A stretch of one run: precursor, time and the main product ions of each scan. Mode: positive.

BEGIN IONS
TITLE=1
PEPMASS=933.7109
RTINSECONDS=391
337.2059 82
343.2244 733
355.2179 462
356.2213 74
373.2286 334
374.2307 62
635.4592 999
636.4619 402
637.4639 84
641.4758 122
END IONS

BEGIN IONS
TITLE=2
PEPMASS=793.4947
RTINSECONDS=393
184.0766 101
337.1014 207
347.7407 101
352.9011 93
371.0830 95
438.2954 128
444.2932 106
538.5175 163
657.4276 128
793.4883 999
END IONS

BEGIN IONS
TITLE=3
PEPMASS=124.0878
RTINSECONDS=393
107.0626 24
124.0875 999
END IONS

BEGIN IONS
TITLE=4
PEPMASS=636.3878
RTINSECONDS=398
321.2350 63
321.9616 48
322.2720 163
323.2725 55
333.0699 44
337.1066 999
337.2888 62
338.1097 214
339.1112 42
359.2652 40
END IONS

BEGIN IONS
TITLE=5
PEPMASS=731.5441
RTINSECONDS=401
115.0858 107
168.0420 82
184.0748 999
296.1948 91
348.1032 88
351.0966 104
377.2629 402
500.1855 107
551.2692 85
589.5771 110
END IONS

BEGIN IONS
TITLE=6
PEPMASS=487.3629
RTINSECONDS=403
155.0113 32
277.2160 26
313.2448 27
379.2191 26
411.2863 29
421.3559 32
431.7281 31
484.3281 27
485.2936 29
487.3631 999
END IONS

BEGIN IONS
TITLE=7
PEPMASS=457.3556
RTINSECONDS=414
173.1354 59
226.0022 79
313.2717 198
328.1009 70
335.0094 61
361.2080 70
385.2576 79
454.2978 65
455.3455 63
457.3521 999
END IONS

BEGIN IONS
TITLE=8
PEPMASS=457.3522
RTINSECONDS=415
109.1034 77
155.1156 93
249.2243 99
267.0166 77
313.2768 137
339.1482 88
413.0390 88
455.2775 82
455.3108 129
457.3488 999
END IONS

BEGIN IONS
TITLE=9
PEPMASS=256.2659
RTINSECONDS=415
85.1022 96
99.0468 54
107.0261 52
111.0793 62
125.0970 48
152.9463 46
181.0877 46
190.0028 45
219.2210 62
256.2667 999
END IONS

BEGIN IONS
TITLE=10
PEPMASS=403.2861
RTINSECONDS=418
87.1001 106
113.1326 106
187.1514 96
195.1001 116
257.1577 96
361.1631 96
401.1360 92
401.2375 96
401.3466 96
403.2871 999
END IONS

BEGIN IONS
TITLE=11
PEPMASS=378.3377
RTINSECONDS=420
161.0666 47
195.1331 67
243.1268 67
291.9525 84
299.2062 67
321.1989 67
329.1966 100
333.2677 53
361.3091 51
378.3380 999
END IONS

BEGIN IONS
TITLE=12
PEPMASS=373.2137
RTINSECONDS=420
95.0910 55
102.0540 39
109.1014 75
121.0982 53
123.1160 53
159.1145 49
201.1270 45
223.0974 71
371.2377 51
373.2140 999
END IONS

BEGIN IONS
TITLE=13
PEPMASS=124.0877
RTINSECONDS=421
123.0723 23
123.0932 147
123.1145 24
124.0381 43
124.0618 37
124.0879 999
END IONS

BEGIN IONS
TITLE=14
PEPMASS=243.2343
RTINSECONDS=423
83.0529 98
83.0823 98
85.1021 144
89.0490 83
145.1233 132
153.1246 109
187.1762 138
223.1882 81
226.2179 86
243.2343 999
END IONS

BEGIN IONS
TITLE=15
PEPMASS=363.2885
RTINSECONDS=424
87.0441 198
97.0692 288
163.0761 151
185.0155 141
317.2072 165
345.3205 151
349.2063 141
361.2579 170
361.3595 269
363.2893 999
END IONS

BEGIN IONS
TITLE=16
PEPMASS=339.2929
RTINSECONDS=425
81.0689 53
337.1073 999
339.2914 332
END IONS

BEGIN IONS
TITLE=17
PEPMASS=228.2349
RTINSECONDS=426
84.0805 60
93.0707 58
95.0855 70
125.0936 60
149.1373 58
156.9783 58
189.1136 70
200.0895 65
211.1041 86
228.2347 999
END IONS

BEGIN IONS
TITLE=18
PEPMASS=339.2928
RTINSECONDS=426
337.1070 999
339.2926 246
END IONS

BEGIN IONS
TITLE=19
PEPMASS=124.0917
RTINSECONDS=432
83.0568 9
84.0536 13
107.0587 22
108.0444 9
124.0877 999
END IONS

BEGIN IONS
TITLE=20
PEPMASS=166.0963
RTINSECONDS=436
97.0755 50
123.0719 50
123.0981 82
124.0154 72
124.0892 866
125.0743 124
125.0925 50
149.0796 99
150.0622 95
166.0996 999
END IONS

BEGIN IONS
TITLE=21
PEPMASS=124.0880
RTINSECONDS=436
83.0620 46
124.0879 999
END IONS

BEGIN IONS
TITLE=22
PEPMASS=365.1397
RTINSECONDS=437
109.1003 54
140.9268 75
206.9896 68
226.0677 54
307.2448 64
309.1348 60
337.2022 54
346.1531 68
363.2690 54
365.1407 999
END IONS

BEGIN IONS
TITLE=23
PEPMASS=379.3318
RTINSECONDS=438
123.0933 132
195.1254 74
213.9817 94
253.0461 94
319.3117 89
350.2967 100
361.3310 192
362.2593 92
362.3307 206
379.3318 999
END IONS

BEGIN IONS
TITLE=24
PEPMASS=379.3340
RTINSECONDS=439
87.0426 88
151.0199 88
163.1183 72
165.1297 96
195.0499 72
319.3158 231
320.3166 85
337.1746 113
361.3242 143
379.3350 999
END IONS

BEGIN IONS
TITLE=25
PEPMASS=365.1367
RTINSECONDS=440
133.0965 69
135.1171 66
169.0995 115
215.0204 64
241.2206 76
283.9266 91
347.3235 120
348.3182 101
357.3124 71
365.1415 999
END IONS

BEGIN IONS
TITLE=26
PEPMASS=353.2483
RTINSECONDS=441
76.0025 75
77.0048 83
109.1000 95
137.0604 72
138.0950 80
190.1750 75
211.0633 109
336.3417 77
351.2290 456
353.2521 999
END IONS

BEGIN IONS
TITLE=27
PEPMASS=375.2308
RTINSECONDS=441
95.0891 73
156.1449 79
168.1080 64
311.0305 61
326.3462 79
373.2005 121
375.2313 999
END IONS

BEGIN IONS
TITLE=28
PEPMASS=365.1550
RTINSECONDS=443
105.0266 630
158.9714 869
184.0769 999
203.1739 521
218.9691 652
226.9545 543
255.1888 543
308.1494 782
329.2848 565
347.3114 738
END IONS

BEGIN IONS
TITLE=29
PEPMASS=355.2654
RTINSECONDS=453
75.0290 71
109.0997 68
123.1196 74
149.0167 74
184.8919 76
247.2404 71
278.3076 95
331.2522 74
338.3166 79
355.2674 999
END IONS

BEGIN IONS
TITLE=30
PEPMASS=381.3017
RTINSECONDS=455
233.1566 106
337.1692 106
339.1937 153
340.1815 95
357.1989 313
359.1932 112
379.1707 95
379.2855 239
379.3347 198
381.3057 999
END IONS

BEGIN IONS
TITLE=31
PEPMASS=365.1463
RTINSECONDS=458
109.1061 46
125.0557 43
143.1115 38
155.0894 51
299.2794 36
339.2246 96
348.3089 58
363.1894 49
363.2963 110
365.1425 999
END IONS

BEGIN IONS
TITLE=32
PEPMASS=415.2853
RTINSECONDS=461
133.0231 134
166.0641 43
179.0694 41
327.2307 476
328.2333 114
370.2825 35
413.2068 39
413.2601 33
413.2972 51
415.2870 999
END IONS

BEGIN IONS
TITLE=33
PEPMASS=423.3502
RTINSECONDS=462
82.0751 47
89.0624 60
140.0718 47
176.9910 54
180.9962 63
195.1254 78
199.0054 47
293.1236 78
421.3028 49
423.3498 999
END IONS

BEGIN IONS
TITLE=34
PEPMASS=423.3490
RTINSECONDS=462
180.1057 88
184.8912 91
234.9900 88
267.2681 91
300.8235 115
353.2527 94
354.2570 103
404.2477 100
421.2422 91
423.3498 999
END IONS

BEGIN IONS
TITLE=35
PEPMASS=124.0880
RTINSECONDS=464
81.0730 9
83.0623 33
84.0575 7
107.0619 12
116.9711 7
124.0882 999
END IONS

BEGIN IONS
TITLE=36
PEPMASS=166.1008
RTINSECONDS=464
107.0617 33
124.0880 746
125.0740 35
135.0394 33
148.0858 47
166.0999 999
END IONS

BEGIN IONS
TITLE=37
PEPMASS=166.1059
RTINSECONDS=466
85.0490 42
107.0637 41
108.0449 41
124.0881 999
125.0778 138
125.1093 64
140.8843 48
END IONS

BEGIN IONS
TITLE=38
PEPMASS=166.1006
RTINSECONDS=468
98.9945 57
107.0579 46
109.0747 50
124.0878 985
125.0849 82
148.0862 48
166.0997 999
END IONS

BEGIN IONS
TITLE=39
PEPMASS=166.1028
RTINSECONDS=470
124.0883 561
125.0905 79
148.0859 23
149.0704 23
166.1011 999
END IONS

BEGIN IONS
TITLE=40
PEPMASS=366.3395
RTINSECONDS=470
127.1556 198
135.1170 244
151.9854 252
159.1183 389
175.1498 206
177.9515 252
243.1052 206
348.3392 198
364.2296 221
366.3392 999
END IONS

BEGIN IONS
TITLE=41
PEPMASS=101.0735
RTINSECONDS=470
100.0732 65
100.1119 128
101.0722 999
101.4245 48
END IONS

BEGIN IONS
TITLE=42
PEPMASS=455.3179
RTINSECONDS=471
105.0679 86
169.0895 78
173.0601 121
265.1170 76
313.2824 138
314.2719 83
436.1038 76
437.3009 74
453.3468 190
455.3202 999
END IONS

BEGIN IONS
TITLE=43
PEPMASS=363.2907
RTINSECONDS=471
90.9771 78
158.9685 181
163.0794 84
226.0169 103
226.0657 81
226.9335 95
278.1332 84
324.1972 81
325.2181 78
363.2922 999
END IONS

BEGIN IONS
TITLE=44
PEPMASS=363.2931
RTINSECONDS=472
81.0716 41
90.9760 54
141.0882 41
159.9695 40
226.9387 40
262.1541 45
334.1475 45
361.2198 53
361.3575 70
363.2944 999
END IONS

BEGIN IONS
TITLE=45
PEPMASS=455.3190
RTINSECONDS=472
116.9977 129
148.0162 129
172.9778 89
196.9812 132
258.8181 99
313.2761 191
314.2869 89
347.9838 145
452.2669 109
455.3163 999
END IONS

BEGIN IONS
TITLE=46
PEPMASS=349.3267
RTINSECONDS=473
123.0932 48
140.0926 48
165.1025 75
209.0744 50
260.9886 100
303.2137 52
343.9957 73
347.1959 73
347.2305 55
349.3285 999
END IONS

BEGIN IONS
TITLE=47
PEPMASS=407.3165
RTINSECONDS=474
89.0604 90
114.1010 84
147.1219 93
161.1352 78
184.0748 138
287.1170 78
345.2461 99
387.7578 99
405.1797 117
407.3203 999
END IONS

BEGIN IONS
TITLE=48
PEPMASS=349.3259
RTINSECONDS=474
128.9583 102
131.0677 112
174.0562 125
179.1463 81
209.1115 91
216.9288 78
290.1660 81
331.3127 88
338.2234 95
349.3230 999
END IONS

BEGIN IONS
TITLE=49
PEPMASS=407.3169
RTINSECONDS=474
153.0570 60
179.1065 99
184.0767 64
258.1397 58
275.8769 53
297.2354 62
337.1050 58
404.3179 62
405.4390 60
407.3190 999
END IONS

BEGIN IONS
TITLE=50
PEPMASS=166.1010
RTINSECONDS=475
83.0614 22
85.0422 48
108.0635 24
124.0884 511
125.0713 75
125.1190 36
148.0889 24
149.0941 47
166.1000 999
END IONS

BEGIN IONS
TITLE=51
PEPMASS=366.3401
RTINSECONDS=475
100.0756 434
131.0848 320
140.0665 292
166.0723 254
175.1139 207
223.0970 254
243.0375 434
251.1263 245
283.3192 226
366.3388 999
END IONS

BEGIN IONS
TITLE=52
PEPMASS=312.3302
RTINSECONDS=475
79.0465 29
88.0795 83
125.0325 27
130.1271 34
149.0601 116
184.9838 27
270.2848 68
271.2778 30
310.1485 41
312.3297 999
END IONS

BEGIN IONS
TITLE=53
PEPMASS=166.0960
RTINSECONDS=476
84.0471 48
124.0894 999
125.0729 83
148.0900 56
151.0323 45
END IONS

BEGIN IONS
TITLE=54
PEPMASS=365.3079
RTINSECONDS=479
111.1077 51
158.9711 53
196.0686 51
208.9898 51
224.1105 61
288.2720 136
347.3455 61
349.2679 53
363.3073 51
365.3099 999
END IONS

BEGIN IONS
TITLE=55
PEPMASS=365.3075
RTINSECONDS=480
84.9822 47
91.9775 43
143.0723 43
153.0967 43
158.9686 43
226.9544 80
241.2801 47
363.1880 47
363.3311 118
365.3080 999
END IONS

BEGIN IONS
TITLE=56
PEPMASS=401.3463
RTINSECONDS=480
85.0266 109
119.0947 101
125.1355 112
147.1203 166
149.1386 87
268.3002 128
376.2251 98
399.2093 106
399.3153 509
401.3457 999
END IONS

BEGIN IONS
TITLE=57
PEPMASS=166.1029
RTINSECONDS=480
124.0888 999
125.0797 116
148.0896 178
149.0870 52
166.1002 769
END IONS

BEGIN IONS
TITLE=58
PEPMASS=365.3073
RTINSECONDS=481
123.0446 123
151.0947 128
158.9584 199
165.0754 137
181.0846 123
227.9542 123
299.1900 147
306.1866 156
348.1677 151
365.3036 999
END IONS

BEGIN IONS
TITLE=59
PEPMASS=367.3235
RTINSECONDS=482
135.0890 58
149.1329 56
163.0768 87
165.0542 76
170.0374 68
268.1371 58
303.1065 78
365.1443 598
365.3115 62
367.3233 999
END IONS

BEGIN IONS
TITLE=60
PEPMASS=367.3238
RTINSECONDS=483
181.0921 21
189.1701 14
196.1052 15
215.1786 14
226.2264 17
331.1256 14
365.0501 16
365.1396 205
365.1956 41
367.3229 999
END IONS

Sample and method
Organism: Homo sapiens
Mass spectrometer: impact
Clinical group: healthy
Extract: ethanol-water (9:1)
Time: day 12
Material: feces
Method: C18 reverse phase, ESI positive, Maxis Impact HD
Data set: Malawi Legume Study
